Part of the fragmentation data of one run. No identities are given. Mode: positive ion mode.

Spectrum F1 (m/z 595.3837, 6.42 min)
strong (>30%): 595.3805
medium (5-30%): 117.0671 147.0844 155.0719 162.0878 194.1027 203.0855 214.1139 244.1299 285.1389 303.1282 323.9098 326.2001 364.2618

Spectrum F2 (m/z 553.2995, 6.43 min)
strong (>30%): 551.3541 553.2999
medium (5-30%): 133.1030 155.0779 159.1166 199.0806 287.8976 403.7277 425.2577 428.0942 457.1532 489.6954 538.9511 551.5076

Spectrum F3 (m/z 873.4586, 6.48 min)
strong (>30%): 448.2238
medium (5-30%): 449.2260 450.2209 451.2221

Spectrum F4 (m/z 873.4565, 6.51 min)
strong (>30%): 448.2234 450.2198
medium (5-30%): 449.2266 451.2216

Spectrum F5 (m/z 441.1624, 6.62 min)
strong (>30%): 361.2342
medium (5-30%): 119.0855 191.1113 234.8138 249.1449 261.1786 271.0840 275.1988 282.1223 329.2507 331.2270 362.2396 439.2474 441.1648

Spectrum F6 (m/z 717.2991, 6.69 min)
strong (>30%): 717.2932
medium (5-30%): 159.9261 215.1257 265.1456 272.1041 397.2404 517.2197 535.2859 555.2586 620.3002 657.2839 658.2815 671.3069 714.5278

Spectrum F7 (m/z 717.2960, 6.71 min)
strong (>30%): 717.2926
medium (5-30%): 264.9554 265.1401 363.1764 365.0981 389.2883 399.1865 518.2206 535.2775 549.2628 594.6811 639.2791 657.2755 658.2658

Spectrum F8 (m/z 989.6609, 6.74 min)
strong (>30%): 506.3223 507.3265
medium (5-30%): 508.3293
weak (<5%): 509.7736 987.4715

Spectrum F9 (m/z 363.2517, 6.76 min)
strong (>30%): 363.2509
medium (5-30%): 143.0881 179.1730 195.0603 241.8712 253.1400 361.2330
weak (<5%): 95.0489 109.1061 148.0441 176.1172 260.8922 275.1359 283.1393

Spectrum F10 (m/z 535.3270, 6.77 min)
strong (>30%): 535.3231
medium (5-30%): 53.9179 159.0438 175.0834 259.1668 259.2009 266.0869 274.1068 279.2147 296.0833 301.1309 452.3661 469.3185 533.3022

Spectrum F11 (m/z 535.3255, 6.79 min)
strong (>30%): 535.3266
medium (5-30%): 108.0754 154.0562 214.0847 229.1152 234.1311 259.1647 270.3121 291.2011 315.2182 348.1411 386.1133 432.6942 533.2998

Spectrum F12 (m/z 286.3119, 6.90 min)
strong (>30%): 286.3090
medium (5-30%): 125.1076 159.9158 196.0816 203.1816 210.1597 225.1736 239.1117 243.2099 257.2370 267.1519 271.1589 284.2922 284.3249

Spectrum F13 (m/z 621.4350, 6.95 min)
strong (>30%): 621.4343
medium (5-30%): 144.0921 221.9006 288.9193 297.2354 327.1952 328.2148 349.1784 353.1953 369.1932 556.3887 563.6653 591.4111 619.0262

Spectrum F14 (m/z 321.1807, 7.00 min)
strong (>30%): 321.1831
medium (5-30%): 117.0689 175.1517 217.1002 221.1185 222.1555 255.1187 265.2272 275.1885 278.2423 293.2987 304.2411 319.1478 319.2232

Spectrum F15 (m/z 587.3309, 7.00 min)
strong (>30%): 587.3298
medium (5-30%): 142.0661 193.1580 218.9163 239.1302 297.1492 297.2418 315.1676 320.1877 321.1796 337.1700 436.5234 488.2831 584.3472

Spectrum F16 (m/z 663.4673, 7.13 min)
strong (>30%): 663.4633
medium (5-30%): 145.0205 221.1719 266.8438 313.1542 339.0877 380.1683 392.3995 551.2133 564.7194 584.0892 606.2745 645.3409 660.8943

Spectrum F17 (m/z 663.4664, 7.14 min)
strong (>30%): 663.4637
medium (5-30%): 105.0347 177.1645 297.1911 325.0564 359.1739 389.2717 403.2758 441.1217 593.3846 617.2443 628.7091 649.2748 661.4209

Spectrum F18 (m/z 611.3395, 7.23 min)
strong (>30%): 379.2083 611.3327
medium (5-30%): 108.0835 110.1083 255.1225 265.1388 279.1622 313.1718 369.1926 393.2179 409.1661 429.3057 567.2997 609.3693

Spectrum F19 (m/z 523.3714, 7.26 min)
strong (>30%): 273.1795 523.3713
medium (5-30%): 274.1822 297.1780
weak (<5%): 298.1816 521.3435

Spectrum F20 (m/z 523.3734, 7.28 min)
strong (>30%): 273.1796 523.3710
medium (5-30%): 274.1820 297.1790

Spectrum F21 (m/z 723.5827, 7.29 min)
strong (>30%): 267.1627 285.1732 495.3689
medium (5-30%): 273.1815 286.1781 303.1861 304.1858 321.1918 409.1586 496.3775 513.3776 514.3737 653.3298 723.5840

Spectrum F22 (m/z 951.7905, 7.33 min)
strong (>30%): 267.1628 285.1743 303.1831 495.3707 496.3762 723.5823 724.5934
medium (5-30%): 268.1719 273.1786 286.1781 497.3726 513.3842 514.3918 725.5868

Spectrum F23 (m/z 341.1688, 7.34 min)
strong (>30%): 273.1805 274.1847
medium (5-30%): 105.0716 117.9494 142.0211 144.0013 168.9831 241.1906 260.2015 273.0435 275.1886 299.1845 339.1281 339.2531

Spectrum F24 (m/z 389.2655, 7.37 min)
strong (>30%): 389.2611
medium (5-30%): 149.1356 179.9969 180.0627 182.0543 193.0998 201.1159 207.1554 274.1903 286.1878 335.2320 343.2228 387.2177 387.2881

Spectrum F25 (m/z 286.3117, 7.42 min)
strong (>30%): 286.3117
medium (5-30%): 97.1048 117.0671 133.0432 145.0681 149.0650 159.0761 169.0734 198.0959 201.1638 251.1351 267.1630 268.1723 273.1385

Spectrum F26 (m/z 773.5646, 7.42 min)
strong (>30%): 273.1796 771.2450 773.5624
medium (5-30%): 274.1830 287.0503 315.1752 378.6521 523.3765 524.3697 542.3380 625.2353 637.2961 669.2748 771.3467

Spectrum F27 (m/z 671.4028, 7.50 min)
strong (>30%): 347.1960 348.1998 671.3989
medium (5-30%): 159.1712 329.2131 341.1686 349.2025 369.2251 397.1512 410.2427 667.2852 668.3268 669.2878 669.4086

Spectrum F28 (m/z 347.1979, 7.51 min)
strong (>30%): 347.1953
medium (5-30%): 345.2454
weak (<5%): 95.0857 140.9298 182.1180 192.0973 209.1857 267.1526 295.0532 300.7071 320.1841 325.7027 343.0461 345.1628

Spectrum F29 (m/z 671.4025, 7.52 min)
strong (>30%): 347.1968
medium (5-30%): 162.0572 193.1110 230.9623 337.1151 348.1999 369.2419 371.1606 426.0337 667.5162 669.3996 671.3967
weak (<5%): 184.0974 351.2334

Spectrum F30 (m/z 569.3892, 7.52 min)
strong (>30%): 341.1790
medium (5-30%): 145.0924 201.1442 227.1248 246.2455 247.1364 267.1657 289.3379 339.1682 342.1827 347.1935 402.9882 416.7110 432.1764

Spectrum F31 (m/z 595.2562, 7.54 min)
strong (>30%): 317.1781 535.2270 595.2543
medium (5-30%): 204.2070 318.1811 335.1887 336.1947 341.1794 435.2121 450.2473 476.2156 536.2393 536.4310 563.3481

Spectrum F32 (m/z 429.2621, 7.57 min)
strong (>30%): 429.2607
medium (5-30%): 123.1165 205.0752 256.0615 270.0619 301.1344 301.1902 317.1834 386.2807 391.4612 415.2858 426.2181 427.2213 427.3259

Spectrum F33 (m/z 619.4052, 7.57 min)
strong (>30%): 323.1968 339.1721 341.1796 561.3205
medium (5-30%): 301.2063 317.1759 324.2023 340.1713 342.1816 343.2204 344.1747 344.2242 541.2187 617.3832

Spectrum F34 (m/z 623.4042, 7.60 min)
strong (>30%): 323.1954 347.1958 623.3991
medium (5-30%): 324.1996 348.1983
weak (<5%): 279.1526 325.2081 341.1788 345.1756 562.3257 620.2930

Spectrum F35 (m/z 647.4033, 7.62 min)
strong (>30%): 323.1937 347.1953 647.4014
medium (5-30%): 203.1387 317.1765 324.1955 345.1375 348.1971 349.2039 510.2933 542.2446 577.1821 645.2662 645.4755

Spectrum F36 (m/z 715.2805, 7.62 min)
strong (>30%): 715.2777
medium (5-30%): 347.2030 535.2599 548.2607 549.2582 577.2784 608.2961 622.2758 636.3051 637.2877 655.2595 678.4122 687.2516 711.4167

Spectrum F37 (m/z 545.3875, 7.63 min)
strong (>30%): 317.1794 335.1905
medium (5-30%): 75.9436 163.1457 181.1012 273.1736 297.1727 317.3730 318.0860 318.1846 336.2236 353.1826 543.0842 543.2068

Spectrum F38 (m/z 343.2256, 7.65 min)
strong (>30%): 343.2238
medium (5-30%): 196.1072 295.1460
weak (<5%): 74.1076 95.0524 141.1492 142.9472 157.0043 225.0835 250.8100 273.1773 275.1647 325.1398 337.7174

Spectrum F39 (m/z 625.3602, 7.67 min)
strong (>30%): 323.1957 347.1962 625.3528
medium (5-30%): 269.1385 317.1826 324.2011 325.2080 335.1989 341.1829 348.1990 349.2032 567.3604 623.3395 623.3936

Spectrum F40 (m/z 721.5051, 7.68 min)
strong (>30%): 721.5023
medium (5-30%): 93.0491 157.0643 193.0885 246.0547 323.1964 324.1846 417.2345 445.2774 498.1959 513.4094 674.2573 718.2412 719.2606

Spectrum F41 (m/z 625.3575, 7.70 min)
strong (>30%): 323.1983 347.1963 625.3571
medium (5-30%): 237.1051 255.1221 265.1389 324.2027 348.1998 351.1752 365.1946 379.2096 383.2025 493.2852 623.3988

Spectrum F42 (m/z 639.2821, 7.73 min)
strong (>30%): 639.2819
medium (5-30%): 273.7043 287.1208 335.1951 335.2607 341.1829 344.1005 391.1656 577.2463 577.2883 579.2623 608.3066 611.2504 637.3029

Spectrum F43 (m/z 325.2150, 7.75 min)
strong (>30%): 323.1966 325.2127
medium (5-30%): 88.0740 111.8777 148.9459 160.0867 191.1823 199.1264 247.8812 259.0881 281.1962 283.1989 285.2657 289.3138

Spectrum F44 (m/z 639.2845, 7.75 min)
strong (>30%): 579.2537 637.2979 639.2795
medium (5-30%): 335.2488 477.2233 478.2080 491.2039 492.2145 547.2827 551.2297 565.2462 577.2906 580.2618 612.2617

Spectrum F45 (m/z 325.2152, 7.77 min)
strong (>30%): 323.1955 325.2127
medium (5-30%): 123.0438 159.1140 185.2091 252.7972 262.2119 277.2162 285.1681 291.2548 294.2404 312.2393 315.6705 322.8895

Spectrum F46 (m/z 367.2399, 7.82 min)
strong (>30%): 367.2391
medium (5-30%): 116.0505 149.0894 185.0220 206.0055 303.1369 309.2148 319.1497 325.2140 327.2283 328.1675 345.3647 351.2108 365.2645

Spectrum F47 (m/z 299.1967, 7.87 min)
strong (>30%): 299.1958
medium (5-30%): 135.1160 139.1120 147.0793 220.2119 237.2191 238.2267 255.2299
weak (<5%): 95.1050 97.1004 108.0918 121.1086 215.1048 219.0281

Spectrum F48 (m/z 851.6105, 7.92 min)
strong (>30%): 299.1961
medium (5-30%): 300.2004 301.2055 317.1696 323.2021 343.1976 596.4139 851.5991
weak (<5%): 113.8591 208.0043 236.0778 245.1226 461.0979 575.3249

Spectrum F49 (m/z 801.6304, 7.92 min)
strong (>30%): 293.1790 311.1882 547.4034
medium (5-30%): 202.1419 294.1808 312.1951 329.1996 548.4092 549.4107 551.4026 617.4474
weak (<5%): 226.1453 493.0793 546.6808

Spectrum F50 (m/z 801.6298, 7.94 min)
strong (>30%): 293.1787 311.1897 547.4025 548.4066
medium (5-30%): 294.1820 295.1723 312.1949 329.1917 365.1046 475.2256 549.3759 549.4139
weak (<5%): 299.1989 473.2771

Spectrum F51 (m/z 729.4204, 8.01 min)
strong (>30%): 729.4211
medium (5-30%): 209.1314 295.1974 302.1590 319.1316 345.1696 360.2619 395.8177 406.3039 421.9897 521.3878 684.4271 716.4588 725.3656

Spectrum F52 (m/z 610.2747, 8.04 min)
strong (>30%): 367.1931 487.2197 503.2381 535.2711 549.2507 550.2565 610.2780
medium (5-30%): 189.0042 311.1573 327.1703 357.2648 452.8872 537.2898 591.2603

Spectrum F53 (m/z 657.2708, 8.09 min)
strong (>30%): 349.2105 350.2132
medium (5-30%): 96.0918 184.0355 221.1335 313.1650 343.1935 351.2140 404.2241 580.2712 581.2791 654.3822 655.4606 657.2655

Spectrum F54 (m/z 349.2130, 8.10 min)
strong (>30%): 349.2116
medium (5-30%): 184.0654 213.0408 238.2175 315.3811 325.1577 347.1882 347.2598
weak (<5%): 54.0613 181.0697 235.1282 246.1149 320.2240 347.2335

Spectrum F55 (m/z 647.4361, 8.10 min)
strong (>30%): 343.1940 344.1985
medium (5-30%): 345.1933 361.2054
weak (<5%): 328.2211 329.2281 362.2080 515.3975 579.9946 644.3414 645.3434

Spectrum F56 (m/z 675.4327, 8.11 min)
strong (>30%): 349.2104 373.2099 675.4291
medium (5-30%): 178.1438 343.1951 347.7999 349.2862 350.2178 351.2184 368.1878 370.2377 371.1621 373.2469 553.3611

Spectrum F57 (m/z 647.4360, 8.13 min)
strong (>30%): 343.1952 344.1984
medium (5-30%): 345.1929 345.2438 349.2099 361.2043 643.3948
weak (<5%): 179.1065 275.1162 321.7106 328.2231 362.2034 644.3583 645.5037

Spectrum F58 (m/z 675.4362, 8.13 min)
strong (>30%): 349.2135 675.4351
medium (5-30%): 149.0654 333.2060 343.1974 343.2383 350.2086 367.7685 371.1752 373.2191 374.2072 617.5025 673.2689 673.4156

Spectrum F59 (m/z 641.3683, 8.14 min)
strong (>30%): 641.3667
medium (5-30%): 639.2789
weak (<5%): 149.0605 215.0643 228.0934 234.0520 322.1034 333.2375 336.9913 374.1507 467.3805 519.3302 579.2275 639.3977

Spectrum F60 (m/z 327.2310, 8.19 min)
strong (>30%): 325.2113 327.2290
weak (<5%): 121.0998 185.0680 187.1178 191.0256 231.8492 283.9129 285.2928 286.3196 289.1075 311.0092 319.2124 325.1618

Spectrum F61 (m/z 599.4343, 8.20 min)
strong (>30%): 319.1957 320.1999 337.2030 597.3358
medium (5-30%): 91.1050 194.1133 216.1246 227.1488 267.1426 299.1949 325.2131 338.2025 561.4255 599.4307

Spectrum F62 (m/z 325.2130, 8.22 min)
strong (>30%): 325.2122
medium (5-30%): 116.0848 145.0563 147.0164 286.2967 289.8354
weak (<5%): 76.8970 109.1007 145.8339 147.1202 224.1472 293.1791 306.2471 321.0177

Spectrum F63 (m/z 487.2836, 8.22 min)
strong (>30%): 487.2817
weak (<5%): 80.0653 101.0949 203.1985 244.2288 271.1619 279.0878 282.1584 319.0274 337.2077 356.9329 412.3222 480.6655 485.3209

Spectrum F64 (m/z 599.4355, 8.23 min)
strong (>30%): 319.1929 597.3410
medium (5-30%): 320.2010 337.2050 338.2043
weak (<5%): 339.2122 597.2630

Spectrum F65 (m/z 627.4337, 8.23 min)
strong (>30%): 325.2112 349.2137 627.4299
medium (5-30%): 145.0563 231.9522 314.2607 325.2751 327.2369 344.1927 346.2305 349.2739 350.2122 351.2517 625.3742

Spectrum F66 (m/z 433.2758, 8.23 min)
strong (>30%): 433.2743
medium (5-30%): 119.1040 131.0831 135.0432 136.0465 145.0970 162.0646 181.0397 215.1458 259.8576 279.0811 289.7135 303.7550 431.3086

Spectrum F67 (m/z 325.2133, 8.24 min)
strong (>30%): 325.2117
medium (5-30%): 109.0646 109.1023 121.1066 162.9555 177.1701 186.1556 246.2368 266.0968 277.2111 282.1657 294.0971 298.1074 307.2516

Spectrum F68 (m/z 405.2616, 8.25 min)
strong (>30%): 405.2603
medium (5-30%): 122.1052 133.0595 168.0644 168.9728 262.2925 273.9818 279.9435 319.1947 325.2753 327.2391 337.2056 373.2335 403.2234

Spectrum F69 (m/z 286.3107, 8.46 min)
strong (>30%): 286.3111
medium (5-30%): 95.0944 161.0785 166.9508 173.1272 176.1518 181.1662 228.7872 243.2415 245.1262 247.0306 257.2213 269.3078 284.2915

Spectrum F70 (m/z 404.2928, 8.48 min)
strong (>30%): 404.2944
medium (5-30%): 92.9380 107.0866 220.7727 282.1858 314.2114 315.9466 320.1989 327.2321 328.2331 336.2099 345.2433 351.1668 402.2580

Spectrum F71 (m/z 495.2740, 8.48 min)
strong (>30%): 495.2702
medium (5-30%): 322.2570 493.3235 493.3611
weak (<5%): 163.1080 172.1125 233.2094 245.0699 266.1845 271.1462 281.0069 331.2211 346.7575 493.2744

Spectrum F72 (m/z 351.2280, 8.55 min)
strong (>30%): 351.2274
medium (5-30%): 209.0651
weak (<5%): 55.9149 109.0979 127.9532 138.9992 150.1072 154.8378 245.1291 275.8992 304.2728 322.7360 329.2760 331.2662

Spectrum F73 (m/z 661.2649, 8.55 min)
strong (>30%): 661.2630
medium (5-30%): 159.0765 351.2277 352.2332 353.2353 510.1615 523.1724 523.4847 584.2229 601.2394 602.2568 629.2365 659.2759 659.3587

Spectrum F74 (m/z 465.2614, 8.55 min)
strong (>30%): 465.2615
medium (5-30%): 107.0475 149.0606 168.0996 184.1382 184.9520 210.1370 219.0963 255.1318 328.2259 345.2155 351.2265 385.8358 463.3015

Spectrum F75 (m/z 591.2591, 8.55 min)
strong (>30%): 591.2603
medium (5-30%): 243.0676 325.2131 331.2089 405.7743 466.2669 473.2483 475.2468 486.6620 487.2383 489.2382 531.2451 532.2508 533.2487

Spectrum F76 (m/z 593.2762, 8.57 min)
strong (>30%): 593.2739
medium (5-30%): 460.2180 461.2301 505.2262 506.2277 533.2531 534.2553 564.2388 591.2584 591.3837
weak (<5%): 431.1963 473.2168 492.2510 532.2518

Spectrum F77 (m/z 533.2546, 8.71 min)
strong (>30%): 515.2423 533.2536
medium (5-30%): 117.0176 155.1030 295.1152 295.2025 404.3428 405.8385 487.2534 500.2204 501.2215 505.2161 516.2542 517.2521

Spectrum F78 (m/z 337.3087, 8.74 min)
strong (>30%): 337.3065
medium (5-30%): 258.2575 276.2218 285.2266 285.7309 294.2278 313.2038 314.2220 335.2906
weak (<5%): 277.2125 286.2248 298.2254 303.2282 323.1931

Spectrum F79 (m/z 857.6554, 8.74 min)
strong (>30%): 301.2116 857.6518
medium (5-30%): 167.0712 283.1891 302.2140 345.2088 363.2174 435.3096 510.2535 579.4393 599.3088 601.4510 757.6043 855.4951

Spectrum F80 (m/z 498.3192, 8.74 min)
strong (>30%): 498.3215
medium (5-30%): 132.0762 136.1232 157.0619 254.2800 269.1372 298.1550 359.2416 362.9327 482.7656 494.9943 495.2854 495.3212 495.5673

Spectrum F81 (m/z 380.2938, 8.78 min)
strong (>30%): 380.2938
medium (5-30%): 143.0358 199.1426 295.1915 296.1934 301.2123 313.2054 314.2226 331.2206 337.3137
weak (<5%): 151.0695 201.1755 322.2570 353.6738

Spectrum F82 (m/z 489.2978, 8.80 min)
strong (>30%): 489.2972
medium (5-30%): 109.0209 122.0766 148.1603 163.1435 169.1021 229.0730 360.9228 362.7476 408.9876 447.3051 452.3619 487.3394 487.3995

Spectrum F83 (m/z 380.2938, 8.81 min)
strong (>30%): 380.2916
medium (5-30%): 128.9524 165.8953 203.1875 204.1504 287.2599 295.1933 301.2115 302.2138 312.1022 316.2684 317.3524 332.2257 333.2386

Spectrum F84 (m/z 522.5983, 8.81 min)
strong (>30%): 522.5962
medium (5-30%): 98.9830 125.9395 163.1486 195.1382 212.2395 253.1898 285.1757 355.2098 474.3375 487.3907 495.3892 496.7057 520.2200

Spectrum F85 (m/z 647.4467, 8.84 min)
strong (>30%): 335.2918
medium (5-30%): 331.2619 333.2138 336.2910 337.3060 361.2344 377.2255 443.2320 477.3206 488.4423 517.3129 518.3043 645.2648 645.4208

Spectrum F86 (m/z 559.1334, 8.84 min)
strong (>30%): 301.2123
medium (5-30%): 185.1362 247.9636 302.2140 305.1728 321.1863 331.2329 337.2108 357.1597 478.3561 524.3687 557.3365 557.3702 557.3876

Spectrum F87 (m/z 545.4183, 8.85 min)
strong (>30%): 545.4152
medium (5-30%): 189.1683 217.0711 251.0253 253.1772 256.1149 270.1835 313.2455 390.2030 410.1316 411.7616 503.2307 526.3704 543.3763

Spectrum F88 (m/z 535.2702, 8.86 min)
strong (>30%): 535.2703
medium (5-30%): 251.1451 420.2317 434.2532 435.2614 436.2632 447.2239 473.2344 507.2686 508.2719 521.2874 532.3051 532.4780 533.2589

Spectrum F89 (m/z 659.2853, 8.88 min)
strong (>30%): 377.2430 659.2802
medium (5-30%): 187.1504 285.2323 292.2869 378.2410 403.3315 427.2870 440.2691 466.9019 656.4781 657.3756 657.4210 657.6367

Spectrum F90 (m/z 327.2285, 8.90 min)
strong (>30%): 327.2270
medium (5-30%): 56.0235 109.0988 121.1018 123.1162 155.0060 248.2496 249.2601 266.2544 284.2682 286.3102 288.1102 322.7639
weak (<5%): 284.8964

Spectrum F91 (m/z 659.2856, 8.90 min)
strong (>30%): 659.2811
medium (5-30%): 140.0720 149.1307 336.1786 340.2207 361.2373 377.2360 378.2460 509.3409 614.4092 656.4006 657.2867 657.4095 657.4651

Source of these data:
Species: Cyanobacteria
Acquired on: maXis
Study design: A collection of cyanobacterial samples (plate 31) analysed by LC-MS/MS on a maXis instrument for GNPS molecular networking. Runs are fractions or extracts of different cyanobacterial strains, with no designed comparison between conditions.
Run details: method: maXis instrument
Dataset: Cyanobacterial collection Plate31
